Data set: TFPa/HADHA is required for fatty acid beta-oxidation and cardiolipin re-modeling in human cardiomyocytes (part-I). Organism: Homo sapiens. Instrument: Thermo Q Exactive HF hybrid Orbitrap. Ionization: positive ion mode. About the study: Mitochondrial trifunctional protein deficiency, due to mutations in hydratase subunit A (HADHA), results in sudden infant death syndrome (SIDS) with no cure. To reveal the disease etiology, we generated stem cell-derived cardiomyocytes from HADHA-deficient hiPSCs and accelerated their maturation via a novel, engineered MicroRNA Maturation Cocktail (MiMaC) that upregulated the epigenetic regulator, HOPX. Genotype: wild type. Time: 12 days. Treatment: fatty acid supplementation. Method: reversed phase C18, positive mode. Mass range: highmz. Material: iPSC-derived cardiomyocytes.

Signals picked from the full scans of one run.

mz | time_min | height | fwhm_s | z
1568.0906 | 6.19 | 1.2e5 | 3 | 1
1945.3861 | 6.19 | 9.8e4 | 2 | -
1612.1492 | 6.19 | 9.3e4 | 4 | -
1512.5937 | 6.19 | 8.7e4 | 2 | 1
1873.8887 | 6.19 | 8.5e4 | 2 | 1
1329.8805 | 6.19 | 7.9e4 | 2 | -
1342.0984 | 6.19 | 6.7e4 | 3 | 1
1598.1796 | 6.19 | 6.4e4 | 3 | 1
1480.1409 | 6.19 | 6.3e4 | 8 | 1
1958.8950 | 6.19 | 5.8e4 | 2 | -
1617.1917 | 6.19 | 5.4e4 | 5 | 1
1391.7906 | 6.19 | 5.0e4 | 4 | 1
1521.6093 | 6.19 | 4.7e4 | 4 | -
1577.5882 | 6.19 | 4.6e4 | 3 | 1
1411.0721 | 6.19 | 4.3e4 | 2 | -
1574.1771 | 6.19 | 4.2e4 | 2 | -
1618.0267 | 6.19 | 3.7e4 | 3 | -
1360.1537 | 6.19 | 3.5e4 | 2 | -
1312.1091 | 6.20 | 1.6e5 | 2 | 1
1293.8437 | 6.20 | 1.4e5 | 4 | 1
1544.6064 | 6.20 | 1.3e5 | 6 | -
1932.3840 | 6.20 | 1.2e5 | 5 | 1
1935.8872 | 6.20 | 1.1e5 | 5 | -
1608.1930 | 6.20 | 9.6e4 | 4 | -
1940.9064 | 6.20 | 9.0e4 | 5 | -
1552.5954 | 6.20 | 8.2e4 | 6 | -
1874.3941 | 6.20 | 6.4e4 | 2 | 1
1559.5892 | 6.20 | 6.0e4 | 4 | -
1869.4147 | 6.20 | 5.1e4 | 3 | 2
1529.6080 | 6.20 | 3.7e5 | 4 | 2
1906.3951 | 6.20 | 3.3e5 | 4 | 1
1906.8903 | 6.20 | 3.1e5 | 4 | 1
1525.6077 | 6.20 | 3.0e5 | 4 | 1
1522.6168 | 6.20 | 2.9e5 | 3 | 1
1586.2176 | 6.20 | 2.2e5 | 4 | 1
1540.5988 | 6.20 | 2.1e5 | 5 | 1
1349.8088 | 6.20 | 2.0e5 | 4 | 1
1533.6051 | 6.20 | 1.9e5 | 4 | 1
1921.8881 | 6.20 | 1.8e5 | 4 | -
1875.8995 | 6.20 | 1.8e5 | 3 | 2
1462.1227 | 6.20 | 1.7e5 | 3 | 1
1924.8841 | 6.20 | 1.7e5 | 4 | -
1928.8874 | 6.20 | 1.5e5 | 5 | -
1594.2183 | 6.20 | 1.3e5 | 4 | 1
1507.6226 | 6.20 | 1.1e5 | 4 | -
1883.4071 | 6.20 | 1.1e5 | 2 | -
1492.9142 | 6.20 | 9.3e4 | 2 | -
1511.6172 | 6.20 | 9.1e4 | 3 | 1
1950.3875 | 6.20 | 8.7e4 | 5 | -
1548.5934 | 6.20 | 8.1e4 | 4 | -
1504.6235 | 6.20 | 7.7e4 | 3 | 1
1581.2313 | 6.20 | 4.4e4 | 4 | -
1514.6158 | 6.21 | 3.6e5 | 4 | 1
1536.6024 | 6.21 | 1.8e5 | 4 | 1
1879.9047 | 6.21 | 1.7e5 | 3 | 2
1926.8892 | 6.21 | 1.5e5 | 4 | -
1552.0760 | 6.21 | 1.3e5 | 5 | 1
1883.9052 | 6.21 | 1.2e5 | 4 | 2
1328.8789 | 6.21 | 8.0e4 | 3 | -
1546.2313 | 6.22 | 1.4e5 | 3 | 1
1936.9020 | 6.22 | 1.2e5 | 5 | -
1951.8803 | 6.22 | 9.6e4 | 4 | 1
1575.0925 | 6.22 | 7.0e4 | 4 | -
1484.1073 | 6.22 | 5.3e4 | 3 | 1
1554.2396 | 6.22 | 4.2e4 | 2 | -
1531.1235 | 6.22 | 3.5e5 | 4 | 1
1527.6156 | 6.22 | 2.1e5 | 3 | 1
1577.2633 | 6.22 | 1.8e5 | 2 | 1
1508.6260 | 6.22 | 9.1e4 | 3 | -
1944.3738 | 6.22 | 7.4e4 | 3 | 2
1946.3762 | 6.22 | 7.2e4 | 2 | 1
1545.6038 | 6.22 | 6.4e4 | 5 | 1
1557.6748 | 6.22 | 5.0e4 | 2 | -
1915.8989 | 6.23 | 2.4e5 | 4 | 1
1919.3959 | 6.23 | 1.9e5 | 4 | 1
1922.8886 | 6.23 | 1.8e5 | 4 | 1
1925.8881 | 6.23 | 1.7e5 | 4 | -
1531.6221 | 6.23 | 1.6e5 | 4 | 2
1927.8918 | 6.23 | 1.5e5 | 5 | -
1599.2478 | 6.23 | 1.2e5 | 3 | 1
1535.6219 | 6.23 | 1.1e5 | 4 | -
1934.4156 | 6.23 | 9.4e4 | 5 | -
1549.6000 | 6.23 | 8.4e4 | 5 | 1
1946.8864 | 6.23 | 7.0e4 | 6 | 1
1362.0468 | 6.23 | 6.9e4 | 2 | 1
1563.6050 | 6.23 | 6.5e4 | 2 | 1
1609.2013 | 6.23 | 5.9e4 | 2 | -
1953.9187 | 6.23 | 5.8e4 | 4 | -
1607.2421 | 6.23 | 4.0e4 | 2 | -
1983.3802 | 6.23 | 3.6e4 | 2 | -
1992.8847 | 6.23 | 3.5e4 | 3 | -
1542.6104 | 6.24 | 1.5e5 | 4 | 1
1937.8889 | 6.24 | 1.3e5 | 3 | 1
1929.8997 | 6.24 | 1.2e5 | 5 | 1
1932.8840 | 6.24 | 1.2e5 | 5 | 1
1935.3823 | 6.24 | 1.1e5 | 5 | 1
1931.3866 | 6.24 | 1.0e5 | 3 | 2
1941.9000 | 6.24 | 9.5e4 | 5 | 1
1554.6006 | 6.24 | 8.3e4 | 2 | 1
1954.8874 | 6.24 | 7.8e4 | 3 | 1
1951.3848 | 6.24 | 7.5e4 | 5 | 1
1558.5854 | 6.24 | 6.8e4 | 2 | -
1956.4042 | 6.24 | 6.6e4 | 2 | -
1577.1625 | 6.24 | 6.4e4 | 3 | -
1959.8686 | 6.24 | 6.1e4 | 3 | 1
1959.3746 | 6.24 | 5.7e4 | 6 | -
1971.8870 | 6.24 | 4.7e4 | 2 | -
1562.5805 | 6.24 | 4.7e4 | 2 | -
1972.3691 | 6.24 | 4.6e4 | 3 | 1
1569.6529 | 6.24 | 4.2e4 | 3 | -
1583.0783 | 6.24 | 4.0e4 | 3 | -
1593.5735 | 6.24 | 3.6e4 | 3 | -
1619.0398 | 6.24 | 3.5e4 | 3 | -
1562.1011 | 6.24 | 2.6e5 | 5 | 1
1566.0747 | 6.24 | 2.3e5 | 6 | 1
1942.3900 | 6.24 | 9.2e4 | 5 | -
1613.1413 | 6.24 | 7.6e4 | 4 | -
1964.3918 | 6.24 | 7.2e4 | 2 | 1
1553.6180 | 6.24 | 7.1e4 | 3 | -
1616.0314 | 6.24 | 5.4e4 | 2 | 1
1967.3702 | 6.24 | 4.6e4 | 1 | -
1969.3774 | 6.24 | 3.8e4 | 3 | 2
1602.0724 | 6.24 | 3.7e4 | 2 | 1
1970.3588 | 6.24 | 3.7e4 | 3 | 2
1985.3581 | 6.24 | 3.6e4 | 3 | -
1385.8661 | 6.25 | 1.6e5 | 4 | 1
1208.0005 | 6.25 | 1.6e5 | 3 | 1
1584.0866 | 6.25 | 1.5e5 | 3 | 1
1574.1423 | 6.25 | 8.2e4 | 4 | -
1951.9057 | 6.25 | 7.5e4 | 2 | -
1963.8864 | 6.25 | 7.1e4 | 6 | 1
1958.8931 | 6.25 | 6.1e4 | 2 | -
1621.2259 | 6.25 | 5.2e4 | 3 | -
1561.6077 | 6.25 | 4.9e4 | 2 | -
1973.8746 | 6.25 | 4.8e4 | 3 | 1
1975.3877 | 6.25 | 4.2e4 | 1 | 1
1567.6296 | 6.25 | 4.2e4 | 3 | -
1569.0715 | 6.25 | 4.2e4 | 2 | -
1977.8697 | 6.25 | 4.1e4 | 2 | -
1574.5995 | 6.25 | 3.9e4 | 3 | 1
1626.0542 | 6.25 | 3.7e4 | 2 | -
1572.5974 | 6.25 | 3.7e4 | 3 | -
1383.0380 | 6.25 | 3.6e4 | 2 | -
1643.0490 | 6.25 | 3.5e4 | 3 | 1
1994.3639 | 6.26 | 3.7e4 | 3 | -
1990.8790 | 6.26 | 3.6e4 | 2 | 1
1600.0940 | 6.26 | 3.6e4 | 2 | -
1570.1072 | 6.26 | 1.7e5 | 3 | 1
1578.1275 | 6.26 | 7.1e4 | 2 | 1
1634.1184 | 6.26 | 4.0e4 | 2 | 1
1943.9077 | 6.26 | 3.9e4 | 1 | -
1564.6050 | 6.26 | 3.8e4 | 1 | -
1980.8635 | 6.26 | 3.5e4 | 3 | 1
1592.0860 | 6.26 | 1.2e5 | 2 | 1
1608.0904 | 6.26 | 5.6e4 | 2 | 1
1652.0625 | 6.26 | 3.6e4 | 2 | 1
1207.0563 | 6.27 | 6.3e4 | 3 | 1
1597.1439 | 6.27 | 3.7e4 | 3 | -
1291.8635 | 6.29 | 9.4e4 | 6 | 1
1234.0144 | 6.29 | 7.2e4 | 2 | 1
1233.0719 | 6.29 | 4.0e4 | 3 | 1
1367.7713 | 6.31 | 1.0e5 | 3 | 1
1310.3136 | 6.31 | 4.9e4 | 2 | 1
1425.7287 | 6.31 | 3.9e4 | 3 | -
1298.8213 | 6.31 | 3.6e4 | 3 | 2
1268.8585 | 6.32 | 1.6e5 | 4 | -
1248.8417 | 6.32 | 1.4e5 | 5 | -
1260.0346 | 6.32 | 1.1e5 | 3 | 1
1303.7972 | 6.32 | 9.0e4 | 4 | 1
1413.1268 | 6.33 | 5.6e4 | 3 | 1
1247.8379 | 6.33 | 1.7e5 | 5 | -
1269.8641 | 6.33 | 4.7e4 | 4 | -
1690.1088 | 6.33 | 4.2e4 | 3 | 1
1440.9835 | 6.33 | 3.8e4 | 1 | 2
1389.1266 | 6.33 | 1.8e5 | 3 | 1
1249.8447 | 6.33 | 6.4e4 | 4 | 1
1520.2337 | 6.34 | 6.0e4 | 3 | 1
1623.1407 | 6.34 | 4.3e4 | 3 | -
1429.9905 | 6.34 | 3.7e4 | 2 | 2
1434.9935 | 6.34 | 4.3e4 | 3 | 2
1467.9662 | 6.34 | 3.6e4 | 2 | 2
1572.1705 | 6.34 | 2.5e5 | 4 | 1
1642.1057 | 6.34 | 6.3e4 | 5 | 1
1445.9830 | 6.34 | 4.9e4 | 3 | 2
1456.9750 | 6.34 | 4.5e4 | 3 | 2
1614.1081 | 6.34 | 4.3e4 | 2 | -
1628.6199 | 6.34 | 4.1e4 | 4 | -
1596.1394 | 6.34 | 1.1e5 | 5 | 1
1548.1410 | 6.34 | 9.5e4 | 5 | 1
1596.6481 | 6.34 | 3.9e4 | 2 | 2
1702.1004 | 6.34 | 3.8e4 | 6 | -
1650.0743 | 6.34 | 3.5e4 | 5 | 1
1496.2381 | 6.35 | 9.9e4 | 3 | 1
1665.2079 | 6.35 | 6.6e4 | 4 | 1
1255.3166 | 6.35 | 3.6e4 | 6 | 1
1575.1746 | 6.36 | 2.2e5 | 4 | 1
1598.1343 | 6.36 | 1.8e5 | 4 | 1
1526.1578 | 6.36 | 1.4e5 | 4 | 1
1995.4337 | 6.36 | 1.1e5 | 3 | -
1587.1622 | 6.36 | 7.2e4 | 4 | 1
1974.4529 | 6.36 | 7.0e4 | 3 | 1
1540.1693 | 6.36 | 6.2e4 | 4 | 1
1905.3946 | 6.36 | 5.9e4 | 3 | -
1572.6650 | 6.36 | 5.8e4 | 3 | 1
1687.0881 | 6.36 | 5.7e4 | 6 | -
1986.4434 | 6.36 | 4.9e4 | 3 | -
1606.6432 | 6.36 | 4.6e4 | 4 | 1
1954.9501 | 6.36 | 4.5e4 | 3 | 1
1634.6320 | 6.36 | 3.8e4 | 4 | -
1950.9546 | 6.36 | 3.8e4 | 3 | 1
1630.6275 | 6.36 | 3.6e4 | 4 | -
1620.2277 | 6.37 | 2.6e5 | 3 | 1
1972.9483 | 6.37 | 1.5e5 | 3 | 1
1983.9393 | 6.37 | 1.4e5 | 3 | 1
1577.6617 | 6.37 | 1.1e5 | 3 | 2
1588.6486 | 6.37 | 1.0e5 | 4 | 2
1979.9405 | 6.37 | 9.0e4 | 3 | -
1989.9314 | 6.37 | 8.6e4 | 3 | 1
1980.4429 | 6.37 | 8.4e4 | 3 | -
1559.1525 | 6.37 | 8.1e4 | 4 | -
1993.9267 | 6.37 | 7.4e4 | 4 | 1
1989.4343 | 6.37 | 7.3e4 | 4 | 1
1960.9478 | 6.37 | 7.2e4 | 3 | 1
1619.1147 | 6.37 | 7.0e4 | 6 | 1
1977.9371 | 6.37 | 6.4e4 | 4 | 2
1599.6396 | 6.37 | 6.3e4 | 4 | 1
1584.6605 | 6.37 | 6.3e4 | 4 | 1
1503.1938 | 6.37 | 5.3e4 | 3 | 1
1955.4436 | 6.37 | 4.9e4 | 3 | 2
1225.3360 | 6.37 | 4.9e4 | 5 | 1
1525.1773 | 6.37 | 4.2e4 | 4 | -
1656.6042 | 6.37 | 4.0e4 | 5 | -
1598.6252 | 6.37 | 3.9e4 | 4 | -
1984.4414 | 6.37 | 1.3e5 | 3 | -
1615.1131 | 6.37 | 6.9e4 | 5 | 2
1971.4351 | 6.37 | 6.8e4 | 3 | 1
1579.6654 | 6.37 | 5.8e4 | 4 | -
1565.6527 | 6.37 | 5.0e4 | 4 | 2
1612.6390 | 6.37 | 4.4e4 | 4 | 2
1565.1718 | 6.38 | 9.4e4 | 3 | -
1979.4416 | 6.38 | 8.6e4 | 3 | -
1980.9391 | 6.38 | 8.2e4 | 3 | 1
1590.6521 | 6.38 | 8.0e4 | 3 | 1
1985.9374 | 6.38 | 6.7e4 | 3 | 1
1993.4277 | 6.38 | 6.1e4 | 4 | 1
1502.1910 | 6.38 | 5.8e4 | 3 | -
1904.3889 | 6.38 | 5.8e4 | 3 | -
1976.9377 | 6.38 | 5.6e4 | 4 | -
1614.0898 | 6.38 | 5.5e4 | 3 | -
1653.0977 | 6.38 | 4.3e4 | 5 | 1
1960.4487 | 6.38 | 4.1e4 | 2 | 1
1906.3946 | 6.38 | 3.9e4 | 3 | -
1634.6597 | 6.38 | 3.7e4 | 2 | 1
1953.9511 | 6.38 | 3.7e4 | 4 | -
1626.1183 | 6.38 | 4.1e5 | 5 | 1
1556.1375 | 6.38 | 2.7e5 | 4 | 1
1582.6564 | 6.38 | 2.0e5 | 3 | 1
1642.2147 | 6.38 | 2.0e5 | 3 | 1
1593.6471 | 6.38 | 1.9e5 | 4 | 2
1579.1146 | 6.38 | 1.8e5 | 3 | 1
1914.3735 | 6.38 | 1.6e5 | 3 | 1
1604.6380 | 6.38 | 1.4e5 | 4 | 1
1578.1357 | 6.38 | 1.4e5 | 1 | -
1936.3512 | 6.38 | 1.2e5 | 3 | 1
1345.1505 | 6.38 | 1.1e5 | 2 | 1
1601.1031 | 6.38 | 1.1e5 | 4 | 1
1592.1229 | 6.38 | 1.0e5 | 5 | 1
1569.6502 | 6.38 | 1.0e5 | 3 | 2
1621.1184 | 6.38 | 9.6e4 | 5 | -
1616.1141 | 6.38 | 9.4e4 | 4 | 1
1981.4340 | 6.38 | 9.2e4 | 3 | 1
1580.6415 | 6.38 | 9.2e4 | 3 | 2
1958.3234 | 6.38 | 8.8e4 | 4 | 1
1996.4261 | 6.38 | 8.0e4 | 3 | 1
1992.9282 | 6.38 | 7.9e4 | 4 | -
1888.3572 | 6.38 | 7.6e4 | 3 | 1
1970.4367 | 6.38 | 7.3e4 | 3 | -
1959.9451 | 6.38 | 7.2e4 | 3 | -
1616.6289 | 6.38 | 6.9e4 | 4 | 1
1225.8375 | 6.38 | 6.8e4 | 4 | 1
1601.6384 | 6.38 | 6.7e4 | 4 | 1
1985.4414 | 6.38 | 6.4e4 | 3 | 1
1624.1903 | 6.38 | 6.4e4 | 3 | 1
1664.2046 | 6.38 | 6.2e4 | 4 | -
1910.3380 | 6.38 | 6.1e4 | 3 | 1
1571.6626 | 6.38 | 5.6e4 | 3 | -
1976.4400 | 6.38 | 5.3e4 | 3 | 1
1524.1707 | 6.38 | 5.2e4 | 3 | -
1631.1315 | 6.38 | 5.2e4 | 5 | 1
1645.1152 | 6.38 | 4.7e4 | 5 | 2
1997.9239 | 6.38 | 4.6e4 | 4 | 1
1626.6223 | 6.38 | 4.6e4 | 4 | 1
1641.0966 | 6.38 | 4.5e4 | 4 | -
1613.6294 | 6.38 | 4.4e4 | 5 | -
1943.9569 | 6.38 | 3.9e4 | 3 | 1
1509.1404 | 6.38 | 3.9e4 | 3 | 1
1561.2863 | 6.38 | 3.8e4 | 2 | -
1631.6012 | 6.38 | 3.8e4 | 1 | 2
1597.6234 | 6.38 | 3.6e4 | 1 | -
1655.6030 | 6.38 | 3.6e4 | 4 | 2
1678.0681 | 6.38 | 3.5e4 | 4 | -
1611.6286 | 6.38 | 3.5e4 | 4 | 2
1685.0831 | 6.39 | 1.0e5 | 5 | -
1657.0962 | 6.39 | 4.6e4 | 4 | -
1367.1328 | 6.39 | 4.4e4 | 2 | 1
1629.6217 | 6.39 | 4.2e4 | 5 | 2
1254.8165 | 6.39 | 4.0e4 | 4 | 1
1214.3416 | 6.39 | 3.5e4 | 4 | 1
1212.8312 | 6.40 | 3.4e4 | 4 | -
1686.0841 | 6.40 | 8.5e4 | 5 | -
1684.0784 | 6.40 | 8.4e4 | 6 | -
1339.8844 | 6.40 | 6.2e4 | 4 | -
1932.3100 | 6.40 | 5.3e4 | 3 | 1
1228.0141 | 6.40 | 5.2e4 | 3 | 1
1960.3330 | 6.40 | 5.2e4 | 2 | -
1659.0657 | 6.40 | 3.8e4 | 4 | 1
1679.0709 | 6.40 | 3.6e4 | 5 | -
1623.1580 | 6.40 | 3.7e4 | 1 | -
1335.8522 | 6.41 | 2.0e5 | 3 | 1
1214.7289 | 6.41 | 6.5e4 | 4 | 1
1206.0739 | 6.41 | 5.3e4 | 2 | 1
1340.8877 | 6.41 | 4.7e4 | 4 | -
1313.8694 | 6.41 | 3.9e4 | 4 | 1
1529.1055 | 6.44 | 3.7e4 | 5 | -
1550.0847 | 6.44 | 4.3e4 | 4 | 1
1430.0980 | 6.46 | 6.2e4 | 3 | -
1452.0798 | 6.46 | 5.2e4 | 3 | 1
1474.0609 | 6.47 | 6.9e4 | 3 | 1
1431.1008 | 6.47 | 5.4e4 | 3 | -
1611.0713 | 6.47 | 3.6e4 | 3 | -
1552.1043 | 6.48 | 7.7e4 | 4 | 1
1508.1424 | 6.48 | 7.3e4 | 8 | 1
1530.1233 | 6.48 | 7.0e4 | 4 | 1
1408.1162 | 6.48 | 6.3e4 | 3 | 1
1502.0768 | 6.48 | 5.9e4 | 3 | -
1456.1126 | 6.49 | 1.3e5 | 4 | 1
1500.0758 | 6.49 | 1.2e5 | 3 | 1
1478.0940 | 6.49 | 1.1e5 | 3 | 1
1556.1410 | 6.49 | 7.5e4 | 2 | -
1578.1226 | 6.49 | 7.5e4 | 2 | 1
1373.8696 | 6.49 | 4.9e4 | 3 | -
1458.1203 | 6.50 | 6.4e4 | 5 | -
1374.8739 | 6.50 | 4.3e4 | 2 | -
1347.8526 | 6.50 | 2.2e5 | 3 | 1
1526.0895 | 6.50 | 1.8e5 | 2 | 1
1434.1303 | 6.50 | 1.5e5 | 4 | 1
1534.1583 | 6.50 | 1.2e5 | 3 | 1
1480.2059 | 6.50 | 6.4e4 | 2 | -
1558.1529 | 6.50 | 5.8e4 | 2 | -
1504.1066 | 6.51 | 2.2e5 | 3 | 1
1512.1759 | 6.51 | 1.5e5 | 4 | 1
1640.2551 | 6.51 | 6.5e4 | 2 | -
1532.1362 | 6.51 | 5.8e4 | 6 | 1
1522.6713 | 6.51 | 4.8e4 | 1 | -
1616.6978 | 6.51 | 4.7e4 | 2 | -
1556.6645 | 6.51 | 3.7e4 | 2 | 2
1269.9046 | 6.51 | 3.6e4 | 1 | 2
1523.1690 | 6.51 | 3.5e4 | 2 | -
1938.9962 | 6.51 | 3.5e4 | 2 | 2
1482.1248 | 6.52 | 3.6e5 | 3 | 1
1663.3508 | 6.52 | 2.3e5 | 3 | 1
1587.7282 | 6.52 | 2.2e5 | 4 | 1
1240.4196 | 6.52 | 1.0e5 | 4 | 2
1603.2350 | 6.52 | 7.2e4 | 2 | -
1584.7063 | 6.52 | 7.0e4 | 3 | 1
1524.1826 | 6.52 | 6.8e4 | 3 | 2
1963.5054 | 6.52 | 5.5e4 | 2 | 2
1534.6720 | 6.52 | 5.4e4 | 2 | 2
1580.6709 | 6.52 | 5.1e4 | 1 | -
1568.6803 | 6.52 | 4.8e4 | 2 | 1
1325.8700 | 6.52 | 4.8e4 | 4 | 1
1271.9109 | 6.52 | 4.6e4 | 3 | -
1950.4849 | 6.52 | 4.3e4 | 4 | -
1560.6965 | 6.52 | 4.2e4 | 2 | 1
1911.4474 | 6.52 | 4.0e4 | 1 | -
1549.7021 | 6.52 | 3.7e4 | 2 | -
1565.7364 | 6.53 | 3.2e5 | 3 | 1
1211.4418 | 6.53 | 1.9e5 | 3 | 2
1379.8771 | 6.53 | 1.3e5 | 5 | 1
1200.9535 | 6.53 | 1.1e5 | 3 | 2
1621.7237 | 6.53 | 1.0e5 | 5 | 1
1942.0125 | 6.53 | 7.6e4 | 3 | 2
1284.9941 | 6.53 | 7.6e4 | 5 | 2
1976.5216 | 6.53 | 7.0e4 | 3 | -
1952.0057 | 6.53 | 6.6e4 | 2 | 1
1962.9996 | 6.53 | 5.5e4 | 3 | 1
1299.9642 | 6.53 | 4.4e4 | 5 | 2
1596.8067 | 6.53 | 3.1e5 | 3 | 1
1615.2596 | 6.53 | 3.0e5 | 5 | 1
1617.7908 | 6.53 | 2.8e5 | 5 | 2
1655.2406 | 6.53 | 2.7e5 | 5 | 1
1807.3958 | 6.53 | 2.1e5 | 4 | 1
1600.7472 | 6.53 | 1.9e5 | 4 | 1
1611.7409 | 6.53 | 1.6e5 | 3 | 1
1615.7867 | 6.53 | 1.5e5 | 5 | -
1647.2651 | 6.53 | 1.3e5 | 5 | 2
1575.2228 | 6.53 | 1.1e5 | 4 | 2
1597.7116 | 6.53 | 9.6e4 | 5 | 2
1572.1226 | 6.53 | 9.3e4 | 4 | 1
1573.7213 | 6.53 | 8.8e4 | 4 | 1
